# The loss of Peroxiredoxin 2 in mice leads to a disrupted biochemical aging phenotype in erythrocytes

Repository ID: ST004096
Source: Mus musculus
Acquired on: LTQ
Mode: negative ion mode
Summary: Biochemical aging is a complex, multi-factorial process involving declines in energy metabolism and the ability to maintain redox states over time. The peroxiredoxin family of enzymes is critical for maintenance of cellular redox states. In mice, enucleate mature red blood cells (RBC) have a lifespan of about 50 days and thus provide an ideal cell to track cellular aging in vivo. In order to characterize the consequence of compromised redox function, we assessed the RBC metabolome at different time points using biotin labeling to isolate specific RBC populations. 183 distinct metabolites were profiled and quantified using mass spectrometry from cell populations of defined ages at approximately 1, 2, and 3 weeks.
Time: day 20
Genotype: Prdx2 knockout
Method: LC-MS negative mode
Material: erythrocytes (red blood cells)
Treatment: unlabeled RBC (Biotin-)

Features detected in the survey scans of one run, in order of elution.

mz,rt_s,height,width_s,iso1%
466.6,321,1.5e4,2,-
480.2,321,1.5e4,3,-
397.3,321,1.5e4,3,-
366.5,321,1.4e4,3,-
391.2,321,1.0e4,2,-
209.2,321,9.0e3,4,-
368.3,321,8.0e3,4,-
502.1,321,7.7e3,3,-
488.1,321,7.6e3,3,-
792.1,321,6.8e3,2,-
220.3,321,5.7e3,3,-
765.6,321,5.7e3,4,-
572.7,321,5.6e3,8,-
570.6,321,5.2e3,3,-
685.3,321,4.4e3,3,-
247.2,321,4.0e3,6,-
902.0,321,3.8e3,3,-
187.2,321,1.5e4,5,-
109.1,321,1.4e4,10,-
497.3,321,1.3e4,2,-
491.2,321,1.1e4,2,-
342.1,321,7.7e3,5,-
846.6,321,7.6e3,4,-
583.3,321,4.7e3,5,-
248.3,322,1.6e4,4,-
834.7,322,1.4e4,3,-
219.3,322,1.3e4,1,-
207.2,322,7.3e3,11,-
350.4,322,6.8e3,3,-
488.5,322,6.7e3,5,-
623.5,322,6.0e3,4,-
477.0,322,5.9e3,4,-
100.2,322,5.4e3,9,-
857.5,322,4.9e3,6,-
886.4,322,3.5e3,3,-
622.6,322,8.5e3,5,-
852.6,322,8.3e3,4,-
602.6,322,3.6e3,3,-
437.4,323,1.4e4,4,-
460.7,323,8.3e3,2,-
